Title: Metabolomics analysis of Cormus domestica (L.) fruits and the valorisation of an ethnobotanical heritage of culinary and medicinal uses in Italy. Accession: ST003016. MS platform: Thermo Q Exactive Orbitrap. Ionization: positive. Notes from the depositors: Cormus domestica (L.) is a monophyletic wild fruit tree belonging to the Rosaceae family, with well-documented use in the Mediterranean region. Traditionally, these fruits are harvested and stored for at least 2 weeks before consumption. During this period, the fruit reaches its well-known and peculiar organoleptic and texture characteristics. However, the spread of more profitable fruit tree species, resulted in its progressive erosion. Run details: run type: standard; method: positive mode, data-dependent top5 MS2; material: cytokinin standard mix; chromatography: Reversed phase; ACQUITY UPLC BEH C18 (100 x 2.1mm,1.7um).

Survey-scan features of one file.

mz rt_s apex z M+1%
149.0057 339 1.6e5 - -
153.0424 339 1.4e5 - -
252.2167 340 8.1e5 - -
251.0888 340 3.2e5 - -
198.1851 340 1.6e5 - -
241.1431 340 1.5e5 - -
246.1331 341 1.9e5 - -
142.1225 341 1.8e5 - -
166.0862 341 1.6e5 - -
207.1589 342 1.3e6 - -
216.1592 342 1.5e5 - -
224.1854 342 2.5e5 - -
241.1042 342 1.8e5 - -
224.1278 342 1.6e5 - -
332.1439 343 9.7e5 - -
230.1440 343 7.1e5 - -
172.9877 343 2.0e5 - -
244.1905 343 2.0e5 - -
146.1537 343 1.9e5 - -
155.0290 343 1.9e5 - -
98.9594 343 1.8e5 - -
107.9597 343 1.7e5 - -
173.9613 343 1.5e5 - -
119.9812 343 1.4e5 - -
271.1149 344 2.1e5 - -
173.1170 345 5.6e5 - -
199.1439 345 5.2e5 - -
227.1269 345 2.9e5 - -
290.1960 345 2.7e5 - -
267.1201 346 1.3e6 - -
103.0752 346 1.2e6 - -
251.1251 346 1.1e6 1 16
141.0908 346 1.0e6 - -
215.0701 346 6.0e5 - -
262.1648 346 4.1e5 - -
221.1257 346 2.1e5 - -
171.9500 346 1.8e5 - -
125.0232 346 1.7e5 - -
210.1180 346 1.7e5 - -
292.1985 346 1.6e5 - -
262.2012 347 4.4e5 - -
237.0520 347 4.0e5 - -
213.1459 347 2.2e5 - -
276.1805 347 2.0e5 - -
220.1304 347 1.9e5 - -
248.1491 347 1.9e5 - -
88.9682 347 1.8e5 - -
76.0392 347 1.6e5 - -
202.1799 347 3.9e5 - -
265.1044 347 2.7e5 - -
342.2637 348 9.7e5 - -
197.0781 348 8.8e5 - -
175.0963 349 2.6e5 - -
198.1487 349 2.2e5 - -
281.0994 349 2.2e5 - -
228.1592 349 2.2e5 - -
235.1300 349 2.0e5 - -
256.1905 349 1.7e5 - -
283.1517 349 1.5e5 - -
141.9584 350 1.6e6 - -
125.0960 350 1.2e6 - -
208.1905 350 1.1e6 - -
233.1145 350 3.0e5 - -
155.0702 350 2.8e5 - -
247.0850 350 2.1e5 - -
178.9746 350 1.7e5 - -
107.0521 350 1.6e5 - -
209.1535 350 1.5e5 - -
251.1851 351 1.1e6 - -
235.2054 351 2.3e5 - -
369.3511 351 1.9e5 - -
278.2465 351 1.9e5 - -
327.2526 351 1.8e5 - -
269.2108 351 1.7e5 - -
130.9235 351 1.5e5 - -
83.0854 351 7.0e5 - -
141.1272 351 2.0e5 - -
107.0702 352 1.1e6 - -
205.0831 352 5.1e5 - -
179.1069 352 4.2e5 - -
195.1351 352 3.3e5 - -
287.1463 352 2.4e5 - -
371.1009 352 1.9e5 - -
213.1847 352 1.5e5 - -
137.1323 353 7.9e5 - -
180.1592 353 5.2e5 - -
139.0388 353 2.7e5 - -
228.1956 353 2.2e5 - -
305.2642 353 2.1e5 - -
284.2662 353 2.1e5 - -
152.0163 353 2.0e5 - -
107.0490 353 1.9e5 - -
143.0334 353 1.7e5 - -
173.9471 353 1.6e5 - -
167.0704 353 1.6e5 - -
280.2117 354 3.6e5 - -
200.2007 354 2.3e5 - -
313.2734 354 1.9e5 - -
116.9901 354 1.8e5 - -
166.9456 354 1.8e5 - -
149.0182 354 1.7e5 - -
119.9809 354 1.6e5 - -
277.1409 355 1.1e6 - -
295.1514 355 6.8e5 - -
237.1485 355 6.3e5 - -
300.2168 355 5.4e5 - -
235.1538 355 4.4e5 - -
272.1853 355 2.1e5 - -
318.2273 355 2.0e5 - -
205.0599 355 6.8e5 - -
240.1283 355 1.9e5 - -
165.0881 355 1.9e5 - -
279.1202 355 1.9e5 - -
100.9582 355 1.5e5 - -
183.0779 356 1.3e6 - -
105.0698 356 3.6e5 - -
285.1009 356 2.5e5 - -
291.1186 356 2.3e5 - -
246.2062 357 1.2e6 - -
191.1039 357 1.0e6 - -
223.0937 357 8.8e5 - -
133.1010 357 8.4e5 - -
214.1799 357 6.6e5 - -
239.1042 357 3.5e5 - -
199.0936 357 3.2e5 - -
161.0959 358 1.5e6 1 16
201.0884 358 6.6e5 - -
201.1124 358 2.0e5 - -
93.0698 358 1.9e5 - -
146.1537 358 1.9e5 - -
281.1358 358 1.8e5 - -
140.9956 358 1.7e5 - -
299.2942 358 1.6e5 - -
211.1330 359 4.2e5 - -
255.0837 359 3.7e5 - -
232.1541 359 2.1e5 - -
137.0249 359 2.0e5 - -
276.2168 359 1.8e5 - -
165.1272 359 1.7e5 - -
177.0546 360 2.2e5 - -
119.9816 360 1.7e5 - -
313.1769 360 1.5e5 - -
184.9887 360 1.4e5 - -
193.1309 360 5.0e5 - -
165.9876 360 1.9e5 - -
295.1150 360 1.6e5 - -
209.1535 360 1.5e5 - -
217.0470 361 2.2e5 - -
90.0912 361 1.9e5 - -
202.9702 361 1.8e5 - -
139.0503 361 1.8e5 - -
104.0705 361 1.7e5 - -
436.3419 361 1.5e5 - -
118.9820 361 1.4e5 - -
118.9817 361 1.4e5 - -
181.0709 362 2.4e5 - -
189.0372 362 2.0e5 - -
171.9500 362 1.6e5 - -
153.1272 363 8.3e5 - -
212.1643 363 3.2e5 - -
156.1381 363 1.8e5 - -
192.1147 363 1.8e5 - -
136.9539 363 1.7e5 - -
160.9898 363 1.5e5 - -
253.1407 364 8.7e5 - -
183.0987 364 3.4e5 - -
237.1095 364 1.5e6 1 12
241.1042 364 2.1e5 - -
196.1304 365 3.1e5 - -
193.1198 365 3.0e5 - -
278.2463 365 1.5e5 - -
180.0734 365 1.4e5 - -
123.0803 366 1.5e6 - -
197.1142 366 9.4e5 - -
174.1486 366 4.2e5 - -
248.1490 366 2.3e5 - -
288.9217 366 2.1e5 - -
279.1202 366 2.1e5 - -
160.0755 366 1.7e5 - -
143.0337 366 1.7e5 - -
128.1069 366 1.6e5 - -
134.0810 366 1.4e5 - -
271.1150 367 4.0e5 - -
276.1805 367 3.7e5 - -
149.0596 367 2.2e5 - -
163.1115 367 1.5e5 - -
253.1044 368 7.6e5 - -
233.0771 368 3.4e5 - -
223.0634 368 1.4e5 - -
184.9731 368 1.4e5 - -
224.1266 368 2.3e5 - -
202.1435 368 2.0e5 - -
307.1514 368 1.8e5 - -
120.0443 369 1.3e5 - -
129.0908 370 9.6e5 - -
164.1432 370 2.8e5 - -
165.9877 370 1.6e5 - -
125.0232 370 1.5e5 - -
246.1697 371 3.6e5 - -
155.0290 371 1.8e5 - -
129.1272 371 1.7e5 - -
270.9101 371 1.4e5 - -
195.1378 372 1.6e6 - -
258.2062 372 1.2e6 1 16
230.1749 372 8.5e5 - -
213.1485 372 8.4e5 - -
121.1010 372 8.4e5 - -
274.2010 372 3.8e5 - -
262.1648 372 3.0e5 - -
197.0063 372 1.6e5 - -
130.9235 372 1.6e5 - -
241.1418 372 1.4e5 - -
235.1537 373 1.4e6 - -
280.2117 373 1.3e6 - -
252.1803 373 1.1e6 - -
145.0857 373 1.0e6 - -
184.1330 373 2.4e5 - -
173.9470 373 1.5e5 - -
119.9814 373 1.4e5 - -
205.0829 373 1.4e5 - -
217.1432 373 1.4e6 - -
203.1275 373 8.5e5 - -
206.1385 373 5.5e5 - -
189.1119 373 4.7e5 - -
149.0182 373 1.9e5 - -
160.0755 373 1.8e5 - -
259.0851 373 1.7e5 - -
212.1642 373 1.6e5 - -
135.0386 373 1.5e5 - -
229.1407 374 1.3e6 - -
207.1589 374 5.7e5 - -
192.0991 374 4.4e5 - -
285.1671 374 4.1e5 - -
151.0078 374 1.9e5 - -
301.1408 374 1.8e5 - -
76.0392 374 1.6e5 - -
134.0810 374 1.5e5 - -
139.0388 375 2.3e5 - -
216.1592 375 2.2e5 - -
163.0388 376 5.8e5 - -
217.0469 376 3.5e5 - -
149.1323 376 1.5e5 - -
249.1095 377 4.9e5 - -
249.1458 377 4.8e5 - -
130.1225 377 3.5e5 - -
227.1640 377 2.0e5 - -
128.1069 377 1.6e5 - -
313.2734 377 1.5e5 - -
197.1143 377 7.2e5 - -
261.1458 377 3.2e5 - -
244.1905 377 1.7e5 - -
223.0634 377 1.6e5 - -
210.1487 377 1.6e5 - -
152.0162 377 1.6e5 - -
281.1357 377 1.5e5 - -
241.1043 378 1.5e6 - -
115.0752 378 1.1e6 - -
292.1985 378 1.7e5 - -
313.1770 378 1.5e5 - -
233.0936 379 5.1e5 - -
224.1277 379 1.7e5 - -
161.1323 379 1.7e5 - -
283.1516 379 1.6e5 - -
197.0065 379 1.6e5 - -
180.0734 379 1.6e5 - -
327.2526 379 1.5e5 - -
167.0706 379 1.4e5 - -
230.1385 380 1.2e6 - -
227.1261 380 7.4e5 - -
240.1955 380 6.7e5 - -
279.0901 380 2.9e5 - -
104.0705 380 1.7e5 - -
142.0861 380 1.5e5 - -
127.1116 381 6.6e5 - -
156.0806 381 1.4e5 - -
138.0911 382 1.8e5 - -
202.9703 382 1.5e5 - -
211.1331 382 5.7e5 - -
233.1145 382 4.5e5 - -
192.1745 383 6.4e5 - -
222.0556 383 5.0e5 - -
200.0738 383 4.0e5 - -
329.1932 383 2.2e5 - -
235.2053 383 1.9e5 - -
167.1177 383 1.6e5 - -
186.1487 385 5.9e5 - -
160.9898 385 1.6e5 - -
154.0442 386 1.7e5 - -
216.1592 386 2.4e5 - -
297.2787 386 2.0e5 - -
155.0813 386 1.9e5 - -
188.1643 386 1.9e5 - -
139.0180 386 1.6e5 - -
293.1357 387 8.6e5 - -
301.1621 387 2.9e5 - -
319.0785 387 2.4e5 - -
316.2116 387 2.2e5 - -
139.0387 387 2.1e5 - -
149.0595 387 2.0e5 - -
187.0968 387 1.9e5 - -
269.2108 387 1.8e5 - -
228.1956 387 1.8e5 - -
167.0705 387 1.8e5 - -
213.1847 387 1.7e5 - -
177.9923 387 1.5e5 - -
88.9682 387 1.5e5 - -
175.0962 387 1.5e5 - -
146.1537 387 1.5e5 - -
166.1228 387 1.4e5 - -
162.0052 387 1.4e5 - -
203.1275 388 9.5e5 - -
189.1119 388 6.8e5 - -
278.2112 388 5.7e5 - -
171.1017 388 4.0e5 - -
165.0880 390 2.9e5 - -
285.1671 390 1.8e5 - -
283.1515 390 1.8e5 - -
134.0810 390 1.6e5 - -
184.9886 390 1.5e5 - -
120.0196 390 1.5e5 - -
141.9584 390 1.4e6 - -
135.0386 390 1.6e5 - -
172.2057 390 1.5e5 - -
149.0182 391 1.9e5 - -
251.1630 391 1.8e5 - -
309.1306 391 1.7e5 - -
156.1381 391 1.7e5 - -
309.1670 392 2.2e5 - -
165.9877 392 2.0e5 - -
118.9818 392 1.5e5 - -
213.1091 393 5.5e5 - -
243.1563 393 4.2e5 - -
149.0071 393 1.6e5 - -
297.1960 394 1.0e6 1 26
218.1748 394 3.8e5 - -
178.1588 394 3.2e5 - -
200.2006 395 7.3e5 - -
96.9533 395 1.4e5 - -
210.1487 395 1.4e5 - -
132.9204 395 1.3e5 - -
241.2033 395 8.8e5 - -
144.1381 395 8.5e5 - -
187.1262 395 4.6e5 - -
167.0673 395 2.1e5 - -
210.1177 395 1.9e5 - -
307.1513 395 1.8e5 - -
173.9471 395 1.7e5 - -
176.9882 395 1.7e5 - -
285.1306 396 2.8e5 - -
141.0544 396 1.7e5 - -
139.0502 396 1.6e5 - -
128.0191 396 1.6e5 - -
172.1693 396 1.4e5 - -
82.9447 397 1.8e5 - -
150.1123 397 1.4e5 - -
202.9702 397 1.3e5 - -
327.1775 398 1.4e6 - -
299.1463 398 4.3e5 - -
274.2011 398 3.3e5 - -
166.9458 398 1.8e5 - -
277.2137 398 1.5e5 - -
160.9898 398 1.4e5 - -
277.1282 399 7.2e5 - -
279.1201 399 5.7e5 - -
246.1698 399 3.2e5 - -
135.9997 399 2.0e5 - -
163.1116 399 1.7e5 - -
233.1143 399 1.6e5 - -
119.9817 399 1.6e5 - -
182.9855 399 1.7e5 - -
120.0195 399 1.5e5 - -
175.1326 400 3.6e5 - -
173.0933 400 2.1e5 - -
160.0755 400 1.4e5 - -
207.1351 401 1.4e6 - -
167.1428 401 7.4e5 - -
469.2764 401 6.7e5 - -
198.1486 401 2.4e5 - -
202.1800 401 2.0e5 - -
298.1998 401 1.7e5 - -
216.1955 402 4.7e5 - -
137.0249 402 1.9e5 - -
313.2733 402 1.8e5 - -
123.0996 402 1.7e5 - -
331.2088 403 1.5e6 1 19
147.0136 403 1.7e5 - -
104.1069 403 1.5e5 - -
309.2269 403 5.9e5 - -
149.0959 403 2.7e5 - -
97.0395 403 2.6e5 - -
117.0908 404 1.5e6 - -
200.1643 404 1.8e5 - -
155.0289 404 1.7e5 - -
279.1568 405 1.1e6 - -
135.0386 405 1.7e5 - -
241.1406 406 5.4e5 - -
293.1721 406 4.4e5 - -
297.2787 406 1.8e5 - -
120.0555 406 1.6e5 - -
327.2525 406 1.5e5 - -
